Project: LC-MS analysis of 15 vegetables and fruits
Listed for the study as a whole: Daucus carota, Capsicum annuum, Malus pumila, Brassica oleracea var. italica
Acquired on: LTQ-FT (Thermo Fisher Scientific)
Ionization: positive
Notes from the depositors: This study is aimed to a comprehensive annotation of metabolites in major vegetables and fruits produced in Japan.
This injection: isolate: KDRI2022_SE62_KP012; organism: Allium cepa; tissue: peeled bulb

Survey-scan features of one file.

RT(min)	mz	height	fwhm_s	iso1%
86.56	415.227	3.1e3	20	-
86.56	237.087	3.1e3	37	-
86.56	270.098	2.6e3	27	-
86.61	675.748	1.4e4	23	-
86.61	413.022	7.5e3	21	-
86.61	670.709	7.0e3	44	-
86.61	751.770	5.1e3	42	-
86.61	468.277	2.7e3	39	-
86.66	207.159	3.4e3	89	-
86.66	503.033	2.3e3	33	-
86.72	673.219	1.7e4	77	-
86.72	676.595	5.2e3	182	-
86.72	458.277	2.8e3	46	-
86.83	964.826	8.7e3	59	-
86.83	695.498	4.2e3	35	-
86.83	611.601	4.0e3	52	-
86.87	354.928	4.3e3	22	-
86.87	494.298	3.3e3	35	-
86.87	355.318	2.8e3	33	-
86.93	839.158	4.0e3	43	-
86.93	325.212	3.8e3	92	-
86.93	313.237	3.3e3	92	-
87.04	841.116	5.0e3	19	-
87.04	382.246	3.4e3	25	-
87.04	708.522	3.3e3	38	-
87.04	293.210	2.6e3	29	-
87.09	255.231	3.8e3	28	-
87.09	408.278	3.3e3	94	-
87.15	573.491	3.5e3	37	-
87.15	508.289	2.6e3	31	-
87.25	534.363	1.2e4	24	35
87.25	684.202	9.7e3	131	-
87.25	539.318	7.6e3	20	-
87.25	355.285	6.8e3	17	-
87.25	750.988	5.3e3	31	-
87.25	415.230	3.9e3	60	-
87.25	355.322	3.0e3	15	-
87.29	674.482	1.1e4	128	-
87.29	681.487	5.2e3	95	-
87.29	736.561	4.8e3	15	-
